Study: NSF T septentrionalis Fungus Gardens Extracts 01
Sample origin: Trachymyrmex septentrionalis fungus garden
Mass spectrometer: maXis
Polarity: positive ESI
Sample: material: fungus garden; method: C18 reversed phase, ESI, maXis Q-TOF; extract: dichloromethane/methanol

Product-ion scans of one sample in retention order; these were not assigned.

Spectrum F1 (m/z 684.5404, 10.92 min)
m/z (Th):
181.125 193.056 195.065 212.061 221.041 223.060 239.055 240.054 241.056 257.067 259.085 295.117 313.129 682.635
abundance:
4 6 7 4 28 5 100 9 5 10 4 14 9 4

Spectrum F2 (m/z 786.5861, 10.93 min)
m/z (Th):
237.116 244.135 246.145 279.089 336.143 351.218 376.178 394.182 506.292 618.429 674.453 675.458 784.573 786.586
abundance:
3 3 3 10 3 3 3 2 5 5 4 4 16 100

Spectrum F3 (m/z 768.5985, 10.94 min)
m/z (Th):
228.085 276.128 278.139 294.133 322.130 334.198 350.194 368.205 391.280 424.269 425.270 480.331 481.336 554.406
abundance:
16 18 84 32 100 28 25 31 57 81 22 58 35 21

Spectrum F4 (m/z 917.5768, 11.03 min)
m/z (Th):
265.243 579.263 599.504 601.511 603.532 604.533 615.496 617.515 639.276 640.285 783.606 784.614 914.664 917.571
abundance:
21 25 24 51 39 21 26 26 100 42 29 50 35 89

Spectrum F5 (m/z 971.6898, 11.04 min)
m/z (Th):
351.096 434.226 475.034 603.436 614.381 670.956 690.395 772.091 856.535 889.683 890.703 911.675 912.673 971.692
abundance:
6 7 7 7 9 7 7 7 7 7 8 9 8 100

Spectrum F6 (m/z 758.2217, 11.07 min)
m/z (Th):
223.067 225.039 281.049 299.062 300.058 341.017 342.016 355.066 359.028 361.033 415.034 416.032 417.046 430.090
abundance:
14 29 19 100 23 17 20 39 40 15 45 25 15 21

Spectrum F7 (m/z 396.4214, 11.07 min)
m/z (Th):
203.023 257.224 298.309 313.211 396.421
abundance:
10 16 11 4 100

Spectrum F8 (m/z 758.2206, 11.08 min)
m/z (Th):
225.046 239.094 281.052 299.061 300.062 301.059 341.021 355.068 356.070 359.028 360.033 361.027 415.037 429.088
abundance:
13 25 32 100 30 17 25 28 13 61 28 11 41 25

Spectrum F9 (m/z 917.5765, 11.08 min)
m/z (Th):
579.261 580.265 589.249 599.503 601.521 607.266 617.502 638.266 639.279 640.283 641.280 784.611 914.676 917.577
abundance:
30 22 8 11 9 7 7 11 100 40 10 10 15 100

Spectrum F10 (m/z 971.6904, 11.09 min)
m/z (Th):
221.083 240.103 424.228 459.337 489.285 527.292 546.392 594.937 684.988 689.320 911.672 968.710 969.662 971.687
abundance:
8 12 8 9 14 9 8 8 8 10 15 8 14 100

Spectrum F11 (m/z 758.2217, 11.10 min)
m/z (Th):
221.085 225.042 239.095 281.051 299.061 300.064 341.017 355.069 356.073 359.029 361.026 415.035 416.037 429.087
abundance:
12 34 34 22 100 24 23 34 17 63 14 48 15 19

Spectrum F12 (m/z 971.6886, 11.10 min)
m/z (Th):
377.182 601.411 608.988 620.442 662.434 684.019 890.698 890.746 911.667 912.682 968.722 969.660 969.720 971.689
abundance:
7 13 9 10 7 8 7 7 15 8 10 11 7 100

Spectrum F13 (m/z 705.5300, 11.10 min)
m/z (Th):
181.087 189.156 190.125 242.164 262.193 279.250 322.162 325.202 423.364 589.509 702.573 703.514 703.569 705.534
abundance:
21 19 20 20 17 17 18 36 22 18 24 70 22 100

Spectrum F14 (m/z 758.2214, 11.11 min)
m/z (Th):
225.043 239.095 281.051 299.061 300.063 301.058 341.018 355.070 359.028 360.029 415.035 416.037 429.089 430.088
abundance:
20 28 29 100 27 13 21 37 61 20 45 15 21 11

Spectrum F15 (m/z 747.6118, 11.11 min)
m/z (Th):
255.208 352.231 357.071 375.311 381.239 396.213 491.192 689.504 690.583 692.588 745.525 745.592 745.638 747.615
abundance:
9 11 9 8 13 8 13 10 12 10 29 30 23 100

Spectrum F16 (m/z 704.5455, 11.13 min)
m/z (Th):
190.122 245.117 286.145 304.150 322.166 323.171 326.197 350.161 416.287 434.292 435.287 462.287 592.408 704.553
abundance:
60 32 55 74 91 34 36 62 26 77 48 100 56 55

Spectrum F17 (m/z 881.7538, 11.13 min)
m/z (Th):
263.291 313.153 421.153 519.337 533.256 537.368 568.404 591.496 592.260 593.270 599.502 606.280 607.263 881.767
abundance:
24 26 38 30 100 25 27 25 37 88 46 26 45 58

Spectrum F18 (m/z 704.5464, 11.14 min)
m/z (Th):
190.123 245.116 286.144 304.153 305.157 322.164 323.168 350.160 434.289 435.289 462.283 463.293 592.418 704.544
abundance:
21 34 83 67 14 100 27 48 80 20 49 16 18 26

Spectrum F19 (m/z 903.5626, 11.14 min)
m/z (Th):
591.255 592.267 593.267 607.262 608.248 609.231 610.238 623.289 624.275 625.270 627.245 901.539 901.594 903.554
abundance:
96 20 19 53 32 100 26 23 25 25 21 86 34 96

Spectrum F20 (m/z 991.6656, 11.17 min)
m/z (Th):
203.132 211.057 365.116 387.983 445.267 459.306 615.528 872.600 921.763 923.443 960.634 988.530 989.655 991.665
abundance:
15 20 19 16 17 15 21 26 21 14 16 16 62 100

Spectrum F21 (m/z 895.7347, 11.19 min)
m/z (Th):
274.186 320.229 539.239 540.247 575.495 578.517 601.517 615.260 615.502 616.245 892.624 893.543 893.717 895.733
abundance:
11 12 70 32 15 17 11 48 12 13 27 24 38 100

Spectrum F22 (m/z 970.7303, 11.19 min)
m/z (Th):
304.164 347.174 400.985 423.240 661.521 662.245 853.583 890.670 911.657 913.762 965.766 967.640 968.715 970.724
abundance:
8 8 7 7 8 12 7 8 8 14 8 11 31 100

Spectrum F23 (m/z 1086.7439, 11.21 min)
m/z (Th):
282.204 379.135 381.153 413.124 497.329 513.312 541.207 596.917 819.998 886.000 895.722 1083.840 1084.726 1086.746
abundance:
11 10 13 10 11 14 10 11 10 11 10 11 21 100

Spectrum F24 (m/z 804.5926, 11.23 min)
m/z (Th):
307.137 343.183 361.244 392.213 410.266 533.340 692.469 693.468 699.552 746.603 800.577 801.043 802.723 804.598
abundance:
4 5 5 5 4 4 11 4 4 4 4 6 4 100

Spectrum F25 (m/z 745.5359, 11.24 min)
m/z (Th):
253.212 377.324 433.309 434.311 435.319 449.293 505.332 627.463 657.445 658.455 659.452 743.512 743.576 745.539
abundance:
8 14 100 24 10 8 19 7 72 28 10 12 9 42

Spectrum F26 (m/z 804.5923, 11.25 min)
m/z (Th):
193.123 203.176 433.316 450.378 507.365 580.375 616.431 617.542 657.450 658.463 673.470 801.627 802.582 804.594
abundance:
6 6 6 6 6 6 5 6 7 9 7 11 6 100

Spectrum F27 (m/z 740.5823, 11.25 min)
m/z (Th):
171.113 277.178 335.226 368.319 377.318 378.322 379.334 393.317 395.366 433.303 435.326 500.391 737.636 738.615
abundance:
11 18 21 12 100 45 11 12 12 15 12 11 13 12

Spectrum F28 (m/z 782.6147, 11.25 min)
m/z (Th):
210.086 238.068 299.067 336.140 340.213 343.106 350.197 368.209 452.338 468.217 480.332 498.339 610.466 611.481
abundance:
25 27 28 18 18 18 40 29 20 22 100 24 32 21

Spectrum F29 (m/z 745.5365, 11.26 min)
m/z (Th):
247.127 301.139 335.220 433.310 434.310 435.318 492.312 505.316 524.317 657.451 658.459 728.533 743.581 745.545
abundance:
8 10 21 100 52 11 13 11 14 78 26 8 11 56

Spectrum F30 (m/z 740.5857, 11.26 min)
m/z (Th):
173.095 175.113 185.126 213.166 251.180 331.262 377.322 378.333 379.321 433.308 437.361 505.328 519.361 737.465
abundance:
19 13 12 12 18 12 100 21 13 12 12 16 15 13

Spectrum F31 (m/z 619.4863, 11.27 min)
m/z (Th):
255.234 348.299 377.240 449.369 505.347 508.357 562.421 599.460 602.569 611.484 616.357 616.592 617.491 619.492
abundance:
4 7 8 4 6 4 8 5 4 4 5 7 21 100

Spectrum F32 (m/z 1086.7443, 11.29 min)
m/z (Th):
364.185 381.155 409.329 424.171 479.224 533.282 599.328 697.392 870.615 908.044 921.788 961.713 1084.720 1086.728
abundance:
16 13 14 13 17 11 12 13 18 12 12 12 19 100

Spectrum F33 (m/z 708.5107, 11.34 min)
m/z (Th):
439.206 495.263 496.268 551.331 552.330 553.337 607.391 608.392 609.400 663.450 664.460 665.466 687.455 706.717
abundance:
7 78 19 89 40 7 100 33 10 34 15 3 4 5

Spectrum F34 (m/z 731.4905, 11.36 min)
m/z (Th):
550.868 551.334 607.397 647.410 648.422 663.441 665.347 685.437 686.433 687.439 688.438 692.415 692.907 720.375
abundance:
8 13 19 15 19 18 12 16 100 81 21 12 9 18

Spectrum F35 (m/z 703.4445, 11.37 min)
m/z (Th):
177.171 227.103 299.067 300.061 304.147 495.272 593.386 607.404 685.432 685.615 686.435 687.443 688.444 701.407
abundance:
6 5 7 6 5 9 5 7 100 5 65 18 13 11

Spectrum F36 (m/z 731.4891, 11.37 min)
m/z (Th):
551.326 607.391 647.419 662.444 663.451 686.440 687.441 688.447 691.394 692.466 720.394 721.409 728.478 729.597
abundance:
49 14 18 8 14 69 100 25 8 9 13 9 8 8

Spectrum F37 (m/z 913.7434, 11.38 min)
m/z (Th):
573.372 577.502 599.496 639.269 771.607 782.596 783.605 784.615 785.622 895.728 896.731 910.709 911.727 913.755
abundance:
9 8 8 8 9 11 100 61 16 16 11 9 7 17

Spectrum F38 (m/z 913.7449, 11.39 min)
m/z (Th):
601.515 607.250 615.501 638.267 639.281 771.617 782.606 783.611 784.614 785.613 885.556 895.734 896.734 913.745
abundance:
4 4 4 4 13 5 3 100 38 11 13 10 9 30

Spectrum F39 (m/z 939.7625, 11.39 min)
m/z (Th):
475.300 532.359 587.268 629.234 630.248 659.243 661.260 662.273 768.609 809.621 810.624 811.629 921.742 939.756
abundance:
14 16 19 24 13 13 15 13 12 100 26 32 12 55

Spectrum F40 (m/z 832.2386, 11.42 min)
m/z (Th):
221.084 239.096 281.053 285.009 299.059 300.062 301.065 341.022 355.068 356.071 359.029 415.035 416.048 429.087
abundance:
15 31 14 11 52 14 8 14 100 45 21 15 10 15

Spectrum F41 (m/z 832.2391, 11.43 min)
m/z (Th):
221.086 239.095 281.051 299.061 300.061 341.022 355.069 356.070 357.066 359.026 373.083 415.035 416.034 429.088
abundance:
13 31 17 47 18 14 100 34 18 22 12 15 13 13

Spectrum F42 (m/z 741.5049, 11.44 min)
m/z (Th):
194.086 236.145 259.246 287.156 324.215 335.216 336.231 377.310 378.310 397.336 615.376 685.430 738.742 741.506
abundance:
2 2 3 2 3 2 3 2 2 2 2 5 2 100

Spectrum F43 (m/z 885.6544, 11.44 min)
m/z (Th):
411.324 533.251 547.255 549.247 550.247 576.500 591.246 593.278 594.272 607.257 608.258 609.271 610.278 885.651
abundance:
5 6 7 11 5 5 6 10 5 11 13 38 6 100

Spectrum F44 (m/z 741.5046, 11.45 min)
m/z (Th):
259.244 309.291 317.224 398.383 415.310 423.375 429.294 488.311 551.333 556.260 659.512 668.451 721.571 741.504
abundance:
4 3 3 2 2 3 3 2 3 2 2 3 4 100

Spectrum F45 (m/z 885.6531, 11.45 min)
m/z (Th):
313.105 377.180 379.215 395.205 433.304 549.246 593.271 607.267 608.259 609.262 610.279 615.494 883.722 885.651
abundance:
7 7 9 8 6 9 21 22 10 33 17 13 16 100

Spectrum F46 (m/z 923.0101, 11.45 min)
m/z (Th):
569.212 570.225 603.252 639.497 640.280 641.298 645.229 918.612 919.595 919.661 919.731 920.604 920.731 923.022
abundance:
78 28 22 16 22 65 22 19 71 35 68 56 77 100

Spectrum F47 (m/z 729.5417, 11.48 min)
m/z (Th):
230.126 334.209 335.223 401.337 433.307 434.314 435.308 537.469 685.434 686.437 711.533 727.477 727.634 729.538
abundance:
5 10 8 6 89 27 5 7 20 16 10 25 7 100

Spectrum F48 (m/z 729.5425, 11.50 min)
m/z (Th):
241.201 319.228 335.219 377.322 433.308 434.308 452.347 697.579 711.541 726.593 727.490 727.545 727.611 729.543
abundance:
5 5 5 5 100 33 5 5 9 6 18 11 7 53

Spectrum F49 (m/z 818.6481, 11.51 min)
m/z (Th):
234.148 293.057 548.390 550.415 551.412 594.429 662.534 706.528 707.532 768.978 815.035 815.556 816.626 818.645
abundance:
6 6 7 6 12 6 15 31 8 6 11 11 6 100

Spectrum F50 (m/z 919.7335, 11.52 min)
m/z (Th):
319.224 504.264 529.382 607.254 639.273 785.619 787.632 799.563 897.747 915.665 916.678 917.560 917.632 919.732
abundance:
12 11 12 12 11 15 11 12 12 38 26 26 35 100

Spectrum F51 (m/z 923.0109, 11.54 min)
m/z (Th):
319.229 521.253 543.231 603.252 647.240 799.555 800.558 821.552 881.552 919.645 919.734 920.641 920.738 923.008
abundance:
19 43 20 21 22 100 61 20 19 38 28 39 33 96

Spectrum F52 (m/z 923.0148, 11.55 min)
m/z (Th):
319.220 515.240 521.254 571.228 604.260 647.249 799.552 800.549 919.552 919.644 919.741 920.647 920.752 923.013
abundance:
19 28 35 35 20 25 100 67 23 67 51 62 42 68

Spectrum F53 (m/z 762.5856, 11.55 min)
m/z (Th):
184.077 187.139 265.133 351.227 355.076 420.340 606.478 606.614 607.476 650.462 706.630 707.492 707.642 762.588
abundance:
7 8 12 8 9 8 19 8 9 19 30 8 12 100

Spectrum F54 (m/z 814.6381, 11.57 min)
m/z (Th):
221.082 222.078 247.053 267.084 293.067 295.080 311.080 313.096 369.151 370.173 387.162 550.404 706.517 707.524
abundance:
56 27 33 42 44 100 38 37 49 26 26 28 51 37

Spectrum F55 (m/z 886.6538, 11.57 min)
m/z (Th):
189.163 253.066 261.219 263.096 533.230 594.300 607.249 608.252 609.272 610.273 611.250 615.488 757.585 886.647
abundance:
17 15 14 14 15 21 45 23 65 37 21 16 16 100

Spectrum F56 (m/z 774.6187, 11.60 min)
m/z (Th):
183.197 211.133 289.294 464.280 475.378 493.389 494.385 505.401 553.406 706.632 707.627 772.001 772.580 772.680
abundance:
14 13 13 12 12 39 19 9 9 100 58 11 9 10

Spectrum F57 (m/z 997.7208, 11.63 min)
m/z (Th):
225.042 355.074 356.076 392.167 558.410 615.435 757.457 809.623 810.638 921.746 939.751 940.759 941.752 995.717
abundance:
28 22 21 64 20 19 19 73 49 29 100 40 42 50

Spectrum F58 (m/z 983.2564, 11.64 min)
m/z (Th):
223.062 225.041 299.066 341.015 355.065 356.069 357.062 371.102 429.085 430.095 431.088 570.226 913.730 948.534
abundance:
17 25 36 29 100 36 16 46 36 40 41 15 17 18

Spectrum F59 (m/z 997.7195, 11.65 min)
m/z (Th):
322.093 356.064 392.177 464.314 519.356 684.997 797.619 809.606 810.623 922.762 939.753 940.767 995.730 997.731
abundance:
12 11 25 12 14 13 14 27 17 13 100 40 48 16

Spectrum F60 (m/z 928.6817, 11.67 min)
m/z (Th):
227.139 353.184 499.266 588.235 652.310 799.548 801.542 866.546 924.760 925.543 925.768 926.536 926.662 928.688
abundance:
17 14 14 17 14 37 22 15 20 14 23 18 27 100

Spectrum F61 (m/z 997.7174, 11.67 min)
m/z (Th):
227.204 247.134 330.166 356.086 357.056 421.142 683.022 809.628 810.629 937.733 939.760 940.746 963.617 995.735
abundance:
18 17 15 18 18 15 15 74 48 17 100 35 16 25

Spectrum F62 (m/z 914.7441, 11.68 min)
m/z (Th):
293.169 309.096 311.111 348.142 391.275 599.493 601.513 631.257 632.260 783.609 784.619 785.614 910.549 914.751
abundance:
24 10 46 10 11 11 9 9 15 100 34 22 24 46

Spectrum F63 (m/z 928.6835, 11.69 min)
m/z (Th):
295.091 305.102 325.135 393.242 521.253 571.237 572.249 622.532 686.993 908.752 926.574 926.661 926.705 928.686
abundance:
9 10 10 10 10 10 10 9 9 9 9 22 16 100

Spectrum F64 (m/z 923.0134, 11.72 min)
m/z (Th):
319.225 362.164 378.155 380.168 381.172 591.261 592.263 919.559 919.647 919.730 920.562 920.658 920.745 923.016
abundance:
17 45 23 67 22 26 45 48 93 83 76 51 43 100

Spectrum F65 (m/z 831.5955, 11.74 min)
m/z (Th):
268.095 285.099 379.227 380.211 493.386 535.235 603.529 604.526 606.891 801.528 828.157 829.570 829.716 831.594
abundance:
18 19 22 20 21 20 25 21 21 29 19 19 21 100

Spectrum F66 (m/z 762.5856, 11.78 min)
m/z (Th):
306.128 316.195 408.202 476.338 494.341 520.325 530.378 538.330 604.455 606.481 650.462 651.466 652.457 762.585
abundance:
2 3 5 4 4 5 4 4 4 6 19 10 4 100

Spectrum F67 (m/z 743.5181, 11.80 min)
m/z (Th):
191.171 314.284 359.296 361.228 416.273 419.236 423.359 476.379 676.633 708.659 716.558 741.497 741.548 743.524
abundance:
10 10 8 11 11 11 8 7 8 13 11 13 20 100

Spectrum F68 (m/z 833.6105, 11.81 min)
m/z (Th):
267.090 285.095 286.118 355.062 376.178 461.212 494.386 721.480 771.567 773.590 774.584 831.590 831.728 833.611
abundance:
7 22 2 2 3 2 3 3 3 4 4 23 2 100

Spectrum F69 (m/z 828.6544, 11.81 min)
m/z (Th):
239.093 265.073 267.087 283.093 285.097 286.103 325.086 376.179 377.195 432.226 435.280 549.240 677.650 813.528
abundance:
16 11 79 17 100 21 10 11 12 10 10 20 10 11

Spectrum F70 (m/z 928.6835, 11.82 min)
m/z (Th):
362.152 381.173 542.220 651.277 816.556 817.566 868.652 869.667 908.531 924.818 925.558 926.560 926.669 928.680
abundance:
6 5 2 3 4 3 5 4 2 2 4 3 13 100

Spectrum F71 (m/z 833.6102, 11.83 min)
m/z (Th):
221.084 267.087 268.085 285.096 409.239 429.082 661.470 721.498 721.533 773.598 774.587 829.637 831.596 833.610
abundance:
3 14 2 11 2 2 4 3 3 7 5 2 13 100

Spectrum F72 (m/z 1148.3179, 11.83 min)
m/z (Th):
240.101 241.093 299.059 341.033 355.067 356.071 357.066 359.022 371.102 372.100 429.088 430.085 431.077 445.123
abundance:
23 16 49 18 86 38 14 32 100 28 42 26 22 19

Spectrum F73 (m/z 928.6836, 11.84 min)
m/z (Th):
295.084 325.128 362.157 363.160 380.170 381.175 382.175 868.654 869.682 925.547 926.552 926.671 926.757 928.685
abundance:
2 2 10 5 4 3 4 5 3 2 3 9 3 100

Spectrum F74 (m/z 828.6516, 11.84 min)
m/z (Th):
194.095 239.093 249.078 267.086 268.083 285.096 286.099 307.080 424.277 549.230 551.248 589.370 826.615 828.643
abundance:
6 15 9 49 10 100 12 10 9 12 7 6 10 10

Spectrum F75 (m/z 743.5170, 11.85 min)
m/z (Th):
197.040 269.111 318.206 335.215 335.263 347.190 351.217 487.235 504.500 633.427 741.506 741.656 741.713 743.521
abundance:
22 16 13 20 14 14 16 14 15 15 32 14 16 100

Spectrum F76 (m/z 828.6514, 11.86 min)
m/z (Th):
181.048 204.110 221.082 249.092 265.070 267.088 285.097 286.100 307.274 320.241 325.106 368.244 719.461 760.608
abundance:
16 18 56 18 26 100 97 22 15 15 22 17 17 19

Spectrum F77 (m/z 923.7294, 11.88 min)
m/z (Th):
360.152 362.158 363.162 380.171 381.168 677.983 683.281 684.290 801.517 919.558 919.741 920.737 921.755 922.008
abundance:
6 40 8 25 8 5 19 6 6 7 8 11 30 100

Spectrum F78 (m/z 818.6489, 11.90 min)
m/z (Th):
220.128 306.137 400.245 464.256 530.383 548.382 594.392 660.514 662.535 663.520 706.522 707.522 708.524 818.647
abundance:
2 3 2 4 4 2 5 2 5 2 19 9 2 100

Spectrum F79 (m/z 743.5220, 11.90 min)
m/z (Th):
279.225 293.118 335.205 349.217 359.327 371.357 483.326 486.330 499.443 696.617 699.966 739.588 741.570 743.523
abundance:
15 20 13 19 16 23 13 18 13 15 16 20 19 100

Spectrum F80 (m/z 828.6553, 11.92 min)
m/z (Th):
249.072 265.072 266.086 267.086 268.092 285.095 286.100 307.081 334.210 396.224 464.385 547.312 799.677 826.603
abundance:
41 64 14 100 32 58 19 13 10 16 11 13 10 12

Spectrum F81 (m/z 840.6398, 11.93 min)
m/z (Th):
182.132 221.128 305.205 336.144 363.215 369.308 493.364 507.331 535.334 589.451 707.623 786.586 837.615 837.668
abundance:
55 36 38 38 78 35 55 45 37 46 43 44 57 100

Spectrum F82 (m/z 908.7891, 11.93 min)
m/z (Th):
348.144 475.302 539.236 577.274 577.518 627.240 628.263 661.295 662.298 771.614 871.547 904.560 905.554 906.561
abundance:
29 31 48 28 33 53 29 60 100 30 27 34 52 27

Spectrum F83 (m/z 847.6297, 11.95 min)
m/z (Th):
315.190 336.137 356.068 371.101 573.352 670.498 719.519 776.572 787.601 807.993 843.568 844.056 845.626 847.624
abundance:
7 7 7 8 9 8 9 7 13 16 7 10 25 100

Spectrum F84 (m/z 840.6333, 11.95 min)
m/z (Th):
205.083 275.196 279.092 338.194 349.217 367.207 425.359 493.345 519.352 541.380 714.069 780.559 837.636 840.629
abundance:
15 16 17 21 29 13 14 16 16 13 13 16 28 100

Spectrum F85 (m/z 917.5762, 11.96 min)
m/z (Th):
551.265 552.269 603.526 607.254 638.269 639.280 640.279 742.610 783.609 885.555 913.738 914.738 915.694 917.577
abundance:
100 84 10 12 9 57 20 9 8 9 15 13 11 95

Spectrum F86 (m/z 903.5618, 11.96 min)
m/z (Th):
520.254 575.268 591.263 592.266 625.289 661.305 662.308 851.520 883.534 884.538 885.534 899.770 901.545 903.556
abundance:
17 52 78 30 20 71 47 18 47 32 26 25 89 100

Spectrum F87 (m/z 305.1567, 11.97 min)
m/z (Th):
188.105 217.882 227.179 265.162 305.157
abundance:
12 7 5 8 100

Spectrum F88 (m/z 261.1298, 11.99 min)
m/z (Th):
183.089 192.873 202.113 220.164 220.872 259.190 261.130
abundance:
6 7 10 10 5 6 100

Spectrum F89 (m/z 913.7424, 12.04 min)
m/z (Th):
551.263 552.269 553.267 595.251 611.249 613.481 621.234 633.231 639.279 640.273 784.622 899.551 910.546 913.738
abundance:
100 47 10 9 10 8 10 13 52 14 9 8 14 10

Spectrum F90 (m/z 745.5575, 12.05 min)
m/z (Th):
194.058 226.214 239.057 241.068 334.212 405.302 409.184 522.310 633.433 634.425 635.448 743.571 743.620 745.557
abundance:
3 2 2 3 3 2 2 2 18 4 4 2 3 100

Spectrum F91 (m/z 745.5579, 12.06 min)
m/z (Th):
241.070 256.162 259.075 318.186 424.405 503.299 522.330 633.425 634.441 635.454 641.515 743.251 743.513 745.557
abundance:
1 1 2 1 2 1 2 13 5 2 1 1 2 100
